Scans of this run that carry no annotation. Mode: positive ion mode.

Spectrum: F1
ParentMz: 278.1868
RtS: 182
mz: [81.070,84.960,99.987,120.081,134.943,145.052,188.975,193.944,198.932,202.110,216.943,218.943,230.936,234.953,235.953,236.949,239.939,248.943,252.964,253.960]
rel: [3.28,3.24,5.51,4.24,5.17,4.12,4.88,6.98,10.55,7.90,18.62,3.70,4.88,100.00,9.88,10.80,3.87,5.88,25.76,6.01]

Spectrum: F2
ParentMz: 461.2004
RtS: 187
mz: [459.182,461.199]
rel: [38.62,100.00]

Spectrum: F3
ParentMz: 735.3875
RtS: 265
mz: [72.082,104.053,106.049,110.073,120.084,129.104,203.092,203.123,217.084,245.096,246.097,316.167,344.164,345.163,413.189,431.195,519.784,521.284,522.286,543.230,563.307,563.803,612.835,649.383,652.350,678.364,678.867,735.387]
rel: [14.27,66.13,6.67,7.75,12.13,13.96,7.98,14.73,16.72,100.00,12.43,13.58,18.71,10.44,25.17,10.51,6.91,12.66,14.42,7.29,19.79,7.75,7.75,12.13,8.05,6.83,6.52,99.87]

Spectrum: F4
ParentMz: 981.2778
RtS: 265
mz: [70.066,84.083,86.094,102.055,110.072,120.080,129.102,136.076,155.073,159.089,166.062,205.098,209.141,220.107,233.130,237.139,261.123,302.151,303.155,350.217,465.213,466.217,515.258,564.289,764.727]
rel: [4.65,4.68,2.74,2.42,3.03,2.45,5.86,17.93,4.84,3.19,7.65,6.76,2.45,2.71,3.22,18.32,4.75,100.00,18.44,5.10,27.47,3.70,2.87,2.42,4.01]

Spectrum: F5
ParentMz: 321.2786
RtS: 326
mz: [127.072,209.152,210.155,223.932,232.934,298.913,321.279]
rel: [6.70,100.00,11.76,3.61,6.66,4.05,11.32]

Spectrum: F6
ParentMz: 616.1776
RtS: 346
mz: [498.150,540.008,543.145,555.168,556.169,557.166,558.168,559.170,614.183,616.178]
rel: [1.36,0.81,0.67,2.14,0.92,31.40,13.82,2.27,6.33,100.00]

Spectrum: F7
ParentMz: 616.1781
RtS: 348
mz: [498.152,540.007,543.149,555.169,556.173,557.165,558.169,559.169,614.182,616.178]
rel: [1.36,1.23,0.70,2.40,0.76,34.94,12.45,2.52,7.20,100.00]

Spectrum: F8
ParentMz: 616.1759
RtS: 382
mz: [413.975,415.969,475.989,477.995,540.001,555.167,557.164,558.018,558.161,614.185,616.177]
rel: [4.11,4.20,5.40,5.82,16.99,4.07,23.89,7.81,6.15,12.21,100.00]

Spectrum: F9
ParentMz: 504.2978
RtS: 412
mz: [102.091,142.085,283.265,284.267,380.314,504.297]
rel: [10.28,2.10,100.00,20.15,5.19,22.20]

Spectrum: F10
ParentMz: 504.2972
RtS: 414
mz: [102.092,206.072,283.264,284.266,285.274,380.314,504.298]
rel: [10.38,7.39,100.00,22.62,2.62,7.86,21.59]

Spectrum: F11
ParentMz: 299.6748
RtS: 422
mz: [86.099,104.107,112.992,125.000,131.002,136.932,139.032,149.015,154.943,162.946,163.013,167.047,172.950,180.957,184.075,185.082,190.967,192.958,198.971,210.970,212.923,216.979,226.015,228.980,240.099,246.991,248.944,258.044]
rel: [11.00,40.23,12.79,17.42,26.34,17.04,4.82,12.08,18.32,7.60,4.82,5.24,10.25,10.67,100.00,4.82,14.36,4.86,20.02,13.27,7.13,26.81,5.15,17.85,4.44,4.06,7.13,4.11]

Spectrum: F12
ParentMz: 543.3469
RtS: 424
mz: [86.097,104.107,105.109,146.983,176.996,184.077,341.307,342.310,487.206,487.281,488.285,506.292,506.371,507.366]
rel: [3.65,30.05,3.14,19.17,2.35,4.98,16.05,2.84,4.38,100.00,20.31,2.38,5.25,2.35]

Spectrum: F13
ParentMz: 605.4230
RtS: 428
mz: [104.107,184.073,216.978,245.141,341.304,342.310,477.231,506.295,562.312,605.424]
rel: [4.62,11.04,1.51,1.49,1.49,2.82,2.41,2.28,1.43,100.00]

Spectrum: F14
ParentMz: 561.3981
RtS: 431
mz: [184.074,201.111,477.230,561.396]
rel: [4.35,2.54,3.99,100.00]

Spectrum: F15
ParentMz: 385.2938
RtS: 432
mz: [283.266,284.267,324.325,331.219,385.293]
rel: [94.63,20.63,2.69,2.33,100.00]

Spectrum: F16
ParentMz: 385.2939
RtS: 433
mz: [283.265,284.269,324.327,331.221,332.898,355.218,385.293]
rel: [100.00,25.24,3.81,3.74,3.99,2.82,60.21]

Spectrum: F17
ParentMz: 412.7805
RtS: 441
mz: [86.095,88.076,114.091,125.000,132.103,150.115,163.016,184.077,198.971,216.982,283.265,297.281,311.296,312.306,319.199,320.196,321.210,337.205,338.209,339.219,341.235,354.880,355.215,356.221,357.232,359.246,365.237,366.240]
rel: [9.92,4.94,11.72,11.72,89.89,7.39,12.84,8.46,3.65,4.34,30.66,4.64,100.00,10.86,9.10,4.29,6.31,60.40,7.98,22.72,4.94,3.99,9.32,3.69,3.86,9.96,7.26,5.93]

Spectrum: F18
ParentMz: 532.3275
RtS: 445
mz: [102.092,142.084,146.974,222.045,311.297,312.299,408.343,409.346,532.329]
rel: [9.27,4.18,4.52,4.38,100.00,30.30,9.99,3.40,35.30]

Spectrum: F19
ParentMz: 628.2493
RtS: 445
mz: [184.074,311.295,312.301,341.239,359.250,360.237,424.312,504.269,505.269,506.264,522.276,532.326,533.332,548.309,625.039,628.252]
rel: [7.53,100.00,19.57,9.84,14.04,4.15,8.62,48.10,16.39,5.08,18.43,23.07,8.09,4.80,4.43,15.09]

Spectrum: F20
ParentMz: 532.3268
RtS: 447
mz: [102.093,142.083,311.296,312.299,408.347,532.332]
rel: [8.02,3.56,100.00,29.93,8.72,28.88]

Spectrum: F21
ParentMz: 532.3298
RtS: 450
mz: [102.092,311.296,312.300,313.303,408.347,532.329]
rel: [8.92,100.00,24.26,2.39,6.48,33.89]

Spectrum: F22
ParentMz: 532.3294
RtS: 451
mz: [102.092,222.043,311.296,312.300,313.302,408.345,532.329]
rel: [10.41,2.05,100.00,25.29,2.87,6.94,27.81]

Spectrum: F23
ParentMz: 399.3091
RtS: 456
mz: [175.017,231.075,283.263,297.282,311.295,321.211,331.214,339.220,357.232,399.309]
rel: [0.76,0.96,0.96,2.97,4.38,0.95,1.79,5.02,1.33,100.00]

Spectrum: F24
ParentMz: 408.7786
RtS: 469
mz: [86.097,125.001,163.016,180.961,184.074,311.212,311.296,312.301,313.202,319.195,331.216,337.205,341.244,355.218]
rel: [6.12,3.56,4.10,2.91,5.23,2.98,100.00,9.85,3.83,4.21,4.68,12.55,3.63,3.11]

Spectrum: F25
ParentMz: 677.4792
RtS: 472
mz: [184.074,185.077,311.298,677.483]
rel: [100.00,6.80,2.85,58.89]

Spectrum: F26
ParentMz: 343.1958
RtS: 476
mz: [97.970,129.995,148.008,183.032,202.053,211.068,223.066,229.080,241.077,343.195]
rel: [3.12,2.88,2.47,2.38,5.29,4.73,2.41,4.08,3.03,100.00]

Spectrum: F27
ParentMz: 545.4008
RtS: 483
mz: [184.074,545.402]
rel: [4.51,100.00]

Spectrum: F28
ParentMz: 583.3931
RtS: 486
mz: [424.830,558.021,583.395]
rel: [3.14,5.50,100.00]

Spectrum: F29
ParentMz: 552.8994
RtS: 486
mz: [125.000,163.017,184.076,319.196,321.210,331.217,337.205,338.211,339.220,355.215,357.231,359.246,365.245,412.778,419.197,447.283,448.295,478.329,502.330,503.328,504.321,506.361,507.363,508.366,550.630]
rel: [9.24,8.99,7.08,22.74,9.49,9.99,95.89,17.65,46.97,13.74,12.91,11.58,13.24,14.24,20.07,16.90,6.83,11.41,7.41,6.83,8.07,100.00,32.30,10.83,15.24]

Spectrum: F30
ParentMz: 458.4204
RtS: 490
mz: [85.028,339.328,340.328,456.408,458.419]
rel: [9.59,100.00,26.37,11.54,18.75]

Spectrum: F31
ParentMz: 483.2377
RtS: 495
mz: [142.940,144.938,160.954,483.238]
rel: [84.23,5.34,7.29,100.00]

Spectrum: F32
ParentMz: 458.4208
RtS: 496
mz: [325.305,339.327,340.328,458.419]
rel: [3.86,100.00,29.86,10.31]

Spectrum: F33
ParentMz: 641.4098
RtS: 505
mz: [301.210,311.294,638.386,639.393,641.411]
rel: [1.04,1.30,1.07,18.75,100.00]

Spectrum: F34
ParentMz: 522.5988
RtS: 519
mz: [184.074,252.876,520.579,522.597]
rel: [6.47,4.26,7.82,100.00]

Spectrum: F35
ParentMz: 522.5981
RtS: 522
mz: [184.071,322.866,451.245,452.250,520.267,520.579,522.597]
rel: [4.30,4.04,10.31,4.15,4.87,7.21,100.00]

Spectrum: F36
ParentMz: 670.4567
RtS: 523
mz: [184.074,283.262,311.302,312.301,447.314,668.618,670.459]
rel: [8.18,9.24,6.19,4.96,3.27,7.25,100.00]

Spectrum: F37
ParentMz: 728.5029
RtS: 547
mz: [148.998,184.072,252.877,320.866,340.291,728.501]
rel: [7.77,31.07,10.05,6.51,6.59,100.00]

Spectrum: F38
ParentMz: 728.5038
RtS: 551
mz: [148.997,184.073,339.288,627.538,725.491,728.498]
rel: [3.05,13.49,6.76,2.95,3.25,100.00]

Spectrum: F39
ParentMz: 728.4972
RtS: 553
mz: [184.074,339.297,480.828,544.476,606.557,668.470,725.485,728.500]
rel: [26.29,6.35,3.98,4.61,3.93,7.42,5.63,100.00]

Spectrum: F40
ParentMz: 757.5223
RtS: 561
mz: [146.984,184.075,185.077,573.486,757.523]
rel: [5.97,100.00,3.71,2.23,27.37]

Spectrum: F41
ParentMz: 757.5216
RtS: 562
mz: [146.982,184.075,185.077,757.522]
rel: [3.44,100.00,3.81,37.57]

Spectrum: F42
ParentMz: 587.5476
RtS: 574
mz: [587.463,587.550]
rel: [3.09,100.00]

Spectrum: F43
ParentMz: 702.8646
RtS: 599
mz: [90.977,158.965,184.076,226.953,227.959,264.271,362.926,430.916,520.509]
rel: [5.35,25.81,8.97,100.00,4.21,13.50,10.15,8.75,4.27]

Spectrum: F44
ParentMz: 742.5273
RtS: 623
mz: [158.967,184.075,200.952,226.952,255.233,256.238,265.965,283.265,284.268,311.297,312.296,340.326,341.325,352.285,368.351,369.356,380.312,536.333,537.337,599.497,618.544,742.522]
rel: [6.06,10.86,7.01,23.80,62.99,12.12,20.08,100.00,21.02,39.84,20.64,43.24,7.39,6.63,13.76,4.86,18.31,18.43,6.06,5.49,13.76,84.08]

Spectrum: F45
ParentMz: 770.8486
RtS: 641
mz: [90.979,129.988,158.965,195.005,226.907,226.953,227.956,265.964,294.939,362.930,430.916,577.522]
rel: [3.32,3.29,20.26,4.14,4.50,100.00,4.75,9.70,6.68,18.80,11.18,3.35]

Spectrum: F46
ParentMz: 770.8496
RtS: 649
mz: [90.976,158.965,195.003,226.953,227.953,265.965,283.265,284.269,294.938,311.295,312.299,313.301,340.323,341.324,362.930,368.354,369.357,380.312,408.346,430.918,646.565,768.598]
rel: [4.41,17.66,5.96,100.00,3.14,6.49,58.79,10.93,6.32,67.38,14.04,3.96,33.33,8.48,21.70,29.79,4.61,5.34,8.69,18.20,6.40,3.39]

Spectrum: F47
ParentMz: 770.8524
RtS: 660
mz: [90.978,129.991,158.966,184.076,195.003,226.917,226.952,227.955,265.963,294.938,333.951,362.926,430.913,498.896]
rel: [13.48,2.45,18.51,3.22,4.18,4.15,100.00,2.94,10.14,8.11,2.09,15.78,10.72,2.58]

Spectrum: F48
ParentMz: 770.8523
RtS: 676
mz: [90.977,158.965,226.953,227.955,265.964,294.940,362.927,430.913,498.908,727.474]
rel: [4.90,13.88,100.00,3.65,9.44,4.98,19.34,11.83,2.83,3.33]

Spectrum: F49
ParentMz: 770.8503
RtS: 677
mz: [90.977,158.965,195.004,226.952,227.956,265.963,294.941,362.929,430.915,498.905,690.596]
rel: [3.74,12.22,4.08,100.00,3.82,11.19,6.65,22.85,10.91,2.79,2.76]

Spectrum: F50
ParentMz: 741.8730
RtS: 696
mz: [90.977,129.989,158.966,197.976,226.953,265.964,266.966,362.925,401.936,469.920]
rel: [5.34,20.89,31.98,20.61,89.75,100.00,7.21,6.94,16.24,6.45]

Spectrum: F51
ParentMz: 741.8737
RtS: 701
mz: [90.975,129.990,158.964,197.975,226.953,265.963,266.965,294.937,333.956,362.930,401.938,469.934,599.501]
rel: [6.56,18.41,18.12,7.60,66.21,100.00,10.74,5.52,4.64,11.21,22.88,5.05,7.49]

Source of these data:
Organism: Mus musculus
Instrument: impact
Preparation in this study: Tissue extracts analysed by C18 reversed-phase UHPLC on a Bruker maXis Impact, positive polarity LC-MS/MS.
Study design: Untargeted metabolomics of mouse reproductive tract tissue after vaginal colonization with GBS, Candida or Trichomonas. Tissues sampled are vagina, cervix and uterus at different days post colonization.
Material: cervix
Treatment: GBS colonization
Method: C18 RP-UHPLC positive maXis Impact
Keywords: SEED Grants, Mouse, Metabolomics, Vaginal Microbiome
